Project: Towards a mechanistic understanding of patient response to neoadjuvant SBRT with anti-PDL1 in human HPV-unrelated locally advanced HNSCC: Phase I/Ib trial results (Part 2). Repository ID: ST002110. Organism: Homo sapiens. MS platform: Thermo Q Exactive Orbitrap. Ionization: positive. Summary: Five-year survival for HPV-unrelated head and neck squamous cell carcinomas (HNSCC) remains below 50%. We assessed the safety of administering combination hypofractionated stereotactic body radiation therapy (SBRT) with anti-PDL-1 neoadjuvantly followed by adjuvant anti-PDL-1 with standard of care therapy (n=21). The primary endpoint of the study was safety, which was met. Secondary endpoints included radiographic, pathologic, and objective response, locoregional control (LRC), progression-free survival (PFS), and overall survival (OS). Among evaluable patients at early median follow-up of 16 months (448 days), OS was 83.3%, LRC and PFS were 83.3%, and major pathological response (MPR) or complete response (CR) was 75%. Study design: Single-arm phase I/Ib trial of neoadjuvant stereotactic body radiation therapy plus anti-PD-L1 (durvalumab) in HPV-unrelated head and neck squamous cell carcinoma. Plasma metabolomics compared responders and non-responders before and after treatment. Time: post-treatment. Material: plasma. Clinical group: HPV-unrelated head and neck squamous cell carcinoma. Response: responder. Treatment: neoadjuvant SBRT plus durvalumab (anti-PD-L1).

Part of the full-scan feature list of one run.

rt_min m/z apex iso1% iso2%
1.40 209.153 2.4e4 - -
1.40 159.084 2.4e4 - -
1.40 149.988 2.2e4 - -
1.40 138.986 1.8e5 - -
1.40 130.966 1.5e5 - -
1.40 408.041 5.1e4 - -
1.40 127.075 3.9e4 - -
1.40 163.998 2.8e4 - -
1.42 657.819 1.2e5 - -
1.42 283.263 5.4e4 - -
1.42 148.019 1.4e5 - -
1.42 133.975 8.9e4 - -
1.42 118.967 6.6e4 - -
1.42 111.968 4.6e4 - -
1.42 135.970 4.1e4 - -
1.42 169.997 3.7e4 - -
1.42 136.062 3.5e4 - -
1.42 96.961 2.4e4 - -
1.42 167.056 2.2e4 - -
1.42 110.009 2.2e4 - -
1.43 171.993 3.8e5 - -
1.43 190.993 2.7e5 - -
1.43 134.972 2.4e5 - -
1.43 189.980 3.6e4 - -
1.43 101.012 2.5e4 - -
1.43 185.154 2.2e4 - -
1.43 153.033 2.2e4 - -
1.43 132.957 1.2e5 - -
1.43 77.999 2.8e4 - -
1.44 176.972 1.3e5 - -
1.44 117.970 1.1e5 - -
1.44 201.972 2.9e4 - -
1.44 106.065 2.2e4 - -
1.45 110.522 9.1e4 - -
1.45 127.075 4.2e4 - -
1.45 87.100 3.2e4 - -
1.45 350.015 2.8e4 - -
1.45 131.534 3.6e5 - -
1.46 163.965 5.7e4 - -
1.46 159.113 3.3e4 - -
1.46 325.220 2.8e4 - -
1.46 155.991 2.6e4 - -
1.46 173.117 2.5e4 - -
1.46 195.138 2.5e4 - -
1.46 301.141 2.2e4 - -
1.46 137.096 2.3e4 - -
1.47 181.122 2.9e4 - -
1.47 352.123 2.8e4 - -
1.47 170.961 2.6e4 - -
1.48 160.133 4.3e4 - -
1.48 142.984 3.2e4 - -
1.48 220.051 3.1e4 - -
1.48 138.480 3.0e4 - -
1.48 166.004 2.3e4 - -
1.49 144.138 8.2e4 - -
1.49 127.075 4.7e4 - -
1.49 140.962 4.3e4 - -
1.49 104.107 2.6e5 - -
1.49 210.024 1.9e5 - -
1.49 209.092 8.3e4 - -
1.49 208.045 8.1e4 - -
1.49 162.149 6.7e4 - -
1.49 181.033 5.2e4 - -
1.49 122.534 4.5e4 - -
1.49 142.123 4.5e4 - -
1.49 172.152 4.2e4 - -
1.49 350.029 3.5e4 - -
1.49 372.098 3.3e4 - -
1.49 187.984 3.3e4 - -
1.49 131.049 3.2e4 - -
1.49 250.038 3.2e4 - -
1.49 122.060 3.2e4 - -
1.49 144.081 3.1e4 - -
1.49 153.033 2.9e4 - -
1.49 139.112 2.9e4 - -
1.49 303.921 2.9e4 - -
1.49 238.014 2.9e4 - -
1.49 132.066 2.6e4 - -
1.49 192.065 2.6e4 - -
1.49 157.122 2.5e4 - -
1.49 156.997 2.4e4 - -
1.50 141.102 4.7e4 - -
1.51 253.074 3.5e4 - -
1.51 213.023 2.5e4 - -
1.51 118.065 4.0e4 - -
1.52 250.075 4.5e4 - -
1.52 250.147 2.6e4 - -
1.52 149.060 7.3e4 - -
1.52 103.054 5.0e4 - -
1.52 251.074 4.1e4 - -
1.52 539.867 3.5e4 - -
1.52 757.728 3.1e4 - -
1.52 139.087 3.1e4 - -
1.52 160.097 2.7e4 - -
1.53 224.076 4.3e5 7 -
1.53 779.856 2.0e5 - -
1.53 229.055 6.0e4 - -
1.53 222.081 4.8e4 - -
1.53 145.980 2.7e4 - -
1.53 183.138 2.4e4 - -
1.54 252.071 3.8e5 - -
1.54 221.060 4.0e4 - -
1.54 101.096 3.3e4 - -
1.54 266.086 2.8e4 - -
1.54 963.885 2.7e4 - -
1.54 230.070 2.6e4 - -
1.54 121.084 1.5e5 - -
1.54 184.026 3.4e4 - -
1.54 87.100 3.2e4 - -
1.54 199.001 3.0e4 - -
1.54 250.091 2.2e4 - -
1.55 125.107 1.7e5 - -
1.55 145.134 1.0e5 - -
1.55 143.118 8.4e4 - -
1.55 148.097 6.6e4 - -
1.55 117.102 6.6e4 - -
1.55 780.858 4.9e4 - -
1.55 158.118 4.6e4 - -
1.55 180.034 4.6e4 - -
1.55 127.123 4.5e4 - -
1.55 99.014 4.3e4 - -
1.55 92.071 4.2e4 - -
1.55 208.014 3.9e4 - -
1.55 106.094 3.7e4 - -
1.55 173.081 3.5e4 - -
1.55 158.081 3.5e4 - -
1.55 183.029 3.2e4 - -
1.55 191.956 2.8e4 - -
1.55 489.882 2.5e4 - -
1.56 292.912 4.3e4 - -
1.56 254.067 2.9e4 - -
1.56 130.123 2.6e4 - -
1.57 97.065 2.2e4 - -
1.57 637.762 1.5e5 - -
1.57 361.971 1.4e5 - -
1.57 362.983 8.4e4 - -
1.57 674.808 6.1e4 - -
1.57 318.956 5.3e4 - -
1.57 127.075 5.0e4 - -
1.57 313.426 3.7e4 - -
1.57 747.698 3.5e4 - -
1.57 658.740 3.3e4 - -
1.57 192.053 2.5e4 - -
1.57 238.014 2.4e4 - -
1.57 213.023 1.9e4 - -
1.58 377.377 8.6e4 - -
1.58 722.708 4.0e4 - -
1.58 199.169 3.5e4 - -
1.59 488.880 2.2e5 - -
1.59 101.079 2.1e5 - -
1.59 717.700 1.5e5 40 -
1.59 380.010 1.3e5 - -
1.59 236.039 1.1e5 - -
1.59 143.931 6.4e4 - -
1.59 652.733 5.8e4 - -
1.59 703.824 4.1e4 - -
1.59 226.073 3.8e4 - -
1.59 759.697 3.6e4 - -
1.59 83.085 3.2e4 - -
1.59 146.081 2.7e4 - -
1.59 208.039 2.6e4 - -
1.59 132.066 2.6e4 - -
1.59 144.043 2.2e4 - -
1.60 235.071 6.6e4 - -
1.60 173.117 2.3e4 - -
1.60 85.028 2.1e4 - -
1.60 233.055 1.5e5 - -
1.60 716.701 8.5e4 - -
1.60 748.697 5.6e4 61 -
1.60 376.878 5.3e4 - -
1.60 616.783 3.0e4 - -
1.60 377.876 2.9e4 - -
1.60 698.729 2.6e4 - -
1.60 293.910 2.6e4 - -
1.60 156.102 2.2e4 - -
1.60 164.067 2.1e4 - -
1.60 181.993 2.0e4 - -
1.60 165.091 1.8e4 - -
1.61 674.834 1.5e5 - -
1.61 223.080 4.1e4 - -
1.61 369.351 3.4e4 - -
1.61 758.727 3.4e4 - -
1.61 140.082 2.8e4 - -
1.61 160.097 2.3e4 - -
1.61 367.892 2.1e4 - -
1.61 303.920 1.9e4 - -
1.61 99.014 4.5e4 - -
1.61 375.878 4.0e4 - -
1.62 78.999 3.7e4 - -
1.62 183.029 2.7e4 - -
1.62 205.045 2.6e4 - -
1.62 195.138 2.5e4 - -
1.62 219.019 2.9e4 - -
1.62 219.976 2.6e4 - -
1.63 236.074 7.9e4 - -
1.63 714.701 6.3e4 - -
1.63 731.704 4.7e4 - -
1.63 111.055 4.1e4 - -
1.63 127.086 2.6e4 - -
1.63 712.752 2.5e4 - -
1.63 129.066 2.4e4 - -
1.63 328.983 2.4e4 - -
1.63 137.060 2.2e4 - -
1.64 248.042 8.1e4 - -
1.64 128.107 7.6e4 - -
1.64 207.016 6.0e4 - -
1.64 112.519 5.8e4 - -
1.64 127.075 5.0e4 - -
1.64 249.040 4.5e4 - -
1.64 205.016 3.7e4 - -
1.64 118.050 3.1e4 - -
1.64 69.070 2.7e5 - -
1.65 99.014 4.1e4 - -
1.65 185.154 2.1e4 - -
1.66 165.031 8.9e4 - -
1.66 88.084 8.5e4 - -
1.66 245.034 7.9e4 - -
1.66 237.087 6.6e4 - -
1.66 138.055 3.2e4 - -
1.66 118.978 3.1e4 - -
1.66 139.963 2.6e4 - -
1.66 384.965 2.6e4 - -
1.66 235.169 2.5e4 - -
1.66 234.133 2.3e4 - -
1.66 101.012 2.2e4 - -
1.66 259.069 2.2e4 - -
1.66 171.138 2.1e4 - -
1.67 305.967 2.3e4 - -
1.67 154.936 2.2e4 - -
1.67 88.112 1.5e5 - -
1.67 199.180 4.5e4 - -
1.67 85.028 2.7e4 - -
1.67 158.972 2.0e4 - -
1.68 142.987 3.8e4 - -
1.68 127.039 3.3e4 - -
1.68 347.012 2.6e4 - -
1.69 125.071 7.0e4 - -
1.69 828.786 2.7e4 - -
1.69 157.122 2.2e4 - -
1.70 156.966 4.8e4 - -
1.70 122.096 4.0e5 - -
1.70 151.096 1.5e5 - -
1.70 247.166 1.3e5 - -
1.70 208.133 1.0e5 - -
1.70 129.102 8.4e4 - -
1.70 290.159 8.1e4 - -
1.70 132.035 5.3e4 - -
1.70 173.079 4.5e4 - -
1.70 331.915 4.4e4 - -
1.70 291.975 3.9e4 - -
1.70 110.060 2.0e4 - -
1.71 227.983 9.9e4 - -
1.71 178.949 8.1e4 - -
1.71 208.191 5.3e4 - -
1.71 116.143 3.6e4 - -
1.71 128.951 5.0e5 - -
1.71 195.993 4.1e5 - -
1.71 141.994 3.9e5 - -
1.71 200.972 3.7e5 - -
1.71 195.123 3.5e5 - -
1.71 201.008 3.0e5 - -
1.71 169.977 2.1e5 - -
1.71 220.118 1.9e5 - -
1.71 111.984 1.9e5 - -
1.71 192.138 1.7e5 - -
1.71 218.978 1.7e5 - -
1.71 243.099 1.6e5 - -
1.71 144.102 1.2e5 - -
1.71 154.967 1.2e5 - -
1.71 213.098 9.2e4 - -
1.71 166.086 9.1e4 - -
1.71 165.112 9.0e4 - -
1.71 231.084 8.1e4 - -
1.71 171.959 6.4e4 - -
1.71 127.075 5.6e4 - -
1.71 203.994 5.2e4 - -
1.71 182.022 4.9e4 - -
1.71 116.524 4.6e4 - -
1.71 794.841 4.4e4 - -
1.71 155.070 4.2e4 - -
1.71 334.911 4.1e4 - -
1.71 197.992 3.9e4 - -
1.71 332.004 3.7e4 - -
1.72 171.149 4.1e5 - -
1.72 189.979 2.4e5 - -
1.72 217.107 1.4e5 - -
1.72 100.513 1.4e5 - -
1.72 152.995 1.0e5 - -
1.72 165.983 9.2e4 - -
1.72 188.978 8.9e4 - -
1.72 228.232 3.7e4 - -
1.73 117.091 4.1e5 - -
1.73 152.128 4.0e5 - -
1.73 137.987 3.5e5 - -
1.73 150.128 3.3e5 - -
1.73 112.021 2.9e5 - -
1.73 180.159 2.0e5 - -
1.73 126.091 1.8e5 - -
1.73 89.060 1.5e5 - -
1.73 112.519 1.1e5 - -
1.73 124.956 6.9e4 - -
1.73 83.049 6.2e4 - -
1.73 151.112 5.9e4 - -
1.73 168.999 5.9e4 - -
1.73 261.144 3.5e5 - -
1.73 143.072 1.8e5 - -
1.73 121.028 1.6e5 - -
1.73 150.996 1.4e5 - -
1.73 98.014 1.2e5 - -
1.73 195.113 7.5e4 - -
1.74 117.057 4.4e5 - -
1.74 289.100 4.0e5 - -
1.74 86.006 3.3e5 - -
1.74 209.138 3.2e5 - -
1.74 218.027 2.8e5 - -
1.74 300.201 2.6e5 - -
1.74 261.105 2.5e5 - -
1.74 114.055 2.0e5 - -
1.74 136.112 1.2e5 - -
1.74 344.227 4.7e5 - -
1.74 245.009 4.6e5 - -
1.74 165.066 4.5e5 - -
1.74 137.071 4.4e5 - -
1.74 388.074 3.8e5 - -
1.74 542.143 3.6e5 - -
1.74 322.121 3.6e5 - -
1.74 70.065 3.3e5 - -
1.74 491.044 3.0e5 - -
1.74 223.117 2.9e5 - -
1.74 91.052 2.6e5 - -
1.74 87.653 2.5e5 - -
1.74 215.128 2.3e5 - -
1.74 70.064 2.0e5 - -
1.74 242.011 1.9e5 - -
1.74 447.062 1.8e5 - -
1.74 285.037 1.8e5 - -
1.74 246.007 1.8e5 - -
1.74 295.128 1.7e5 - -
1.74 286.035 1.7e5 - -
1.74 453.038 1.6e5 - -
1.74 283.174 1.6e5 - -
1.74 200.012 1.1e5 - -
1.74 137.096 8.8e4 - -
1.74 155.107 8.6e4 - -
1.75 253.164 4.7e5 - -
1.75 388.255 4.2e5 - -
1.75 470.128 3.5e5 - -
1.75 244.011 2.8e5 - -
1.75 494.066 2.4e5 - -
1.75 181.988 1.8e5 - -
1.75 111.039 1.6e5 - -
1.75 245.099 1.4e5 - -
1.75 69.045 9.4e4 - -
1.75 112.967 8.7e4 - -
1.75 108.023 8.2e4 - -
1.75 364.132 4.4e5 - -
1.75 566.173 4.3e5 - -
1.75 267.143 2.9e5 - -
1.75 242.034 2.1e5 - -
1.75 178.991 1.9e5 - -
1.75 143.981 1.4e5 - -
1.75 140.991 1.1e5 - -
1.75 167.107 1.0e5 - -
1.75 115.075 9.6e4 - -
1.75 153.091 8.7e4 - -
1.75 97.991 6.2e4 - -
1.76 215.983 2.8e5 - -
1.76 218.978 1.9e5 - -
1.76 112.519 1.7e5 - -
1.76 217.979 1.6e5 - -
1.76 139.018 1.6e5 - -
1.76 85.078 1.5e5 - -
1.76 183.020 1.4e5 - -
1.76 138.995 1.1e5 - -
1.76 160.984 1.1e5 - -
1.76 224.012 9.7e4 - -
1.76 228.007 9.2e4 - -
1.76 95.085 5.1e4 - -
1.76 737.618 4.3e5 - -
1.76 737.730 4.1e5 - -
1.76 829.696 3.7e5 - -
1.76 234.043 3.7e5 - -
1.76 829.821 3.1e5 - -
1.76 614.227 2.6e5 - -
1.77 359.122 4.8e5 - -
1.77 130.050 4.7e5 - -
1.77 737.508 4.0e5 - -
1.77 663.858 2.5e5 - -
1.77 430.091 2.4e5 - -
1.77 243.134 2.0e5 - -
1.77 937.057 1.6e5 - -
1.78 251.175 4.7e5 - -
1.78 243.063 2.7e5 - -
1.78 123.080 1.5e5 - -
1.78 540.191 1.5e5 - -
1.78 304.048 4.7e5 - -
1.78 169.086 4.5e5 - -
1.78 300.053 3.2e5 - -
1.78 300.029 3.1e5 - -
1.78 211.115 2.5e5 - -
